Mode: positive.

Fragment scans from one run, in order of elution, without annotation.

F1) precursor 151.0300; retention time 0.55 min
82.0135 35
86.9923 19
100.0238 53
105.0027 21
110.0081 47
118.0342 5
128.0185 100

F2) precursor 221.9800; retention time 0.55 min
100.0240 1
101.0246 2
119.0353 1
128.0187 1
137.9970 3
156.0072 1
165.9918 3
175.9762 2
179.9806 1
180.9815 4
185.9595 1
186.9838 2
191.9892 2
192.9853 1
193.9866 19
197.9915 1
198.9916 5
199.0440 1
203.9711 13
219.9843 3
221.9821 100

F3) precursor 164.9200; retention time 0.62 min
82.0137 2
83.0143 6
100.0240 15
101.0248 36
118.0345 5
119.0184 2
119.0355 11
119.0850 1
120.0802 1
123.0400 1
124.0412 4
142.0344 4
142.0517 1
147.0909 6
164.9200 100

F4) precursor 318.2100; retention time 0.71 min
80.9477 14
82.9448 8
83.0493 1
164.1431 1
175.0749 1
190.9881 2
191.9885 5
215.0048 2
237.0753 1
243.9509 1
245.1775 3
266.9665 1
271.9457 2
272.1640 1
283.0803 2
294.9248 3
294.9584 1
300.1288 1
300.1623 2
300.1942 2
318.2054 100

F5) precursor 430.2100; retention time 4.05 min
173.0957 13
215.1060 16
229.1214 16
241.1219 17
243.1010 16
245.1165 15
257.1168 19
259.1323 16
271.0971 14
275.1271 14
285.1111 29
287.1267 19
289.1060 19
303.1214 37
303.1579 13
307.1168 14
313.1056 24
313.1421 26
317.1010 15
321.1325 21
331.1162 54
331.1532 36
335.1114 18
341.1374 13
349.1272 69
349.1648 25
359.1111 32
359.1487 35
367.1371 36
377.1214 80
377.1601 44
394.2413 30
395.1325 100
395.1708 30
412.2519 58
413.1396 33

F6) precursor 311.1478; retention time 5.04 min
81.0698 27
93.0695 28
95.0488 34
97.0644 26
107.0852 33
109.0645 42
119.0851 27
121.0644 23
123.0801 36
127.0749 52
131.0853 23
133.1007 25
135.0798 24
137.0956 80
139.0748 54
145.1008 28
149.0957 28
153.0905 80
159.1165 31
161.0956 26
173.0958 23
177.0905 29
187.1111 30
197.1164 37
201.1267 28
205.1215 37
215.1062 22
219.1370 36
229.1216 41
233.1165 100
247.1320 81
265.1418 42
275.1271 77
293.1366 95
294.1366 32
311.1458 82

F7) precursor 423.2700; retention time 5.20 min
81.0697 32
89.0594 100
93.0697 35
95.0488 44
97.0644 31
105.0697 32
107.0854 39
109.0647 48
119.0852 39
121.0645 36
123.0800 42
133.0854 73
135.0799 48
149.0954 38
159.0795 34
161.0951 33
187.1112 35
211.1119 35
227.1066 32
229.1207 37
253.1208 35
295.1313 33
313.1418 42
341.1404 47
341.1731 56
359.1445 45
359.1870 47
363.2343 78
369.1703 42
377.1566 36
387.1346 54
387.1869 48
405.1449 72
405.1930 47
405.2821 32
406.1531 36

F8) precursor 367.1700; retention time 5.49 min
81.0699 23
93.0695 26
95.0853 25
105.0696 27
107.0853 30
109.0644 40
119.0851 26
123.0801 27
133.1011 23
135.0800 27
145.1008 27
149.0957 24
157.1008 31
159.1162 29
161.0956 30
171.1160 29
173.0954 27
187.1111 34
201.1265 26
203.1060 29
215.1067 26
229.1220 37
243.1372 42
257.1525 36
267.1372 24
285.1114 24
285.1472 60
303.1215 36
303.1577 56
313.1422 32
331.1526 64
332.1545 42
349.1252 36
349.1642 79
350.1640 41
367.1721 100

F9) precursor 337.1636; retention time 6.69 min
93.0697 20
95.0853 22
105.0698 21
107.0852 29
109.0644 20
109.1009 27
119.0853 22
121.1008 19
123.0802 19
133.1012 27
145.1008 27
149.0956 25
157.1010 18
159.1168 18
161.0957 19
161.1317 19
171.1160 23
175.1113 18
185.1320 25
213.1272 18
217.1219 18
227.1421 20
231.1371 19
245.1530 22
255.1382 20
273.1473 48
273.1833 18
277.1419 18
283.1683 17
291.1585 34
291.2168 21
301.1418 32
301.1783 31
319.1524 58
319.1889 28
337.1613 100

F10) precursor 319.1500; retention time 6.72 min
81.0698 26
93.0695 20
95.0852 18
105.0696 19
107.0852 23
119.0853 26
121.1007 16
131.0853 18
133.0645 17
133.1008 17
145.1006 22
147.0799 22
149.0957 27
151.0748 15
157.1008 23
159.0801 15
159.1166 17
161.0956 17
171.1162 19
173.1322 17
177.0906 31
185.1317 15
197.1315 21
213.1271 17
215.1428 17
227.1421 23
245.1531 17
255.1373 24
255.1729 19
273.1486 21
273.1830 16
283.1317 15
283.1683 24
301.1418 35
301.1784 41
319.1514 100

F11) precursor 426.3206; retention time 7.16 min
81.0699 17
88.0391 28
93.0696 16
95.0488 12
95.0852 24
105.0697 12
107.0853 27
109.0645 10
109.1010 29
119.0853 17
121.1008 20
133.1007 14
135.1161 12
137.0957 50
145.1006 10
147.1162 10
159.1169 10
163.1111 19
170.1170 33
254.2110 26
327.1575 12
327.1953 13
345.1716 14
345.2035 14
346.3100 13
355.1872 11
363.1785 16
372.2883 15
373.1593 16
373.2033 17
385.1594 14
390.2988 24
391.1686 27
391.2178 21
409.1797 17
426.3152 100

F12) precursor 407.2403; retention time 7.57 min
81.0697 5
83.0494 3
93.0697 4
95.0853 5
105.0697 5
107.0856 4
109.0646 4
109.1013 3
119.0849 5
121.1014 4
123.0805 3
131.0854 3
133.1014 4
135.0806 3
145.1016 4
147.0807 3
147.1171 3
149.0965 4
157.1012 3
159.1158 5
161.0965 3
171.1173 4
183.1173 3
185.0963 3
187.1121 3
201.0897 4
243.1392 3
317.1720 12
325.1809 4
335.1819 100
343.1909 4
371.1855 4
372.1890 4
389.1903 4
389.2344 4
407.2429 97

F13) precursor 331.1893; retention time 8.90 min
81.0700 6
93.0694 5
95.0853 6
105.0698 5
107.0851 8
109.1009 27
111.1165 23
119.0851 7
131.0854 5
133.1012 5
135.0801 5
145.1006 7
157.1008 6
159.0801 23
159.1160 6
161.0953 6
169.1012 6
171.0796 7
173.0957 5
183.1162 6
185.0955 12
187.1119 5
199.1111 7
203.0697 11
203.1063 5
211.1113 8
213.1264 5
225.1628 9
229.1219 7
267.1730 11
269.1888 12
271.1675 6
285.1833 10
295.1685 12
313.1782 28
331.1873 100

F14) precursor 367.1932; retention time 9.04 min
79.0542 18
81.0698 36
91.0540 15
93.0696 34
95.0488 16
95.0853 31
105.0696 32
107.0854 34
109.0646 15
109.1007 27
111.0800 12
117.0696 12
119.0852 27
121.0641 22
121.1010 26
123.0802 15
131.0850 28
133.0646 13
133.1006 25
135.1161 16
143.0853 18
145.1007 28
147.1165 18
149.0954 14
157.1008 18
159.1162 28
161.0953 12
171.1167 17
173.1320 16
175.1114 12
251.0455 18
331.1894 14
331.2274 12
332.1925 23
350.2043 16
367.1913 100

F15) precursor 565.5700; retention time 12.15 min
95.0851 3
119.0852 3
281.2940 31
282.2781 100
299.3045 21
309.3251 28
310.3091 98
327.3359 20
565.5653 13
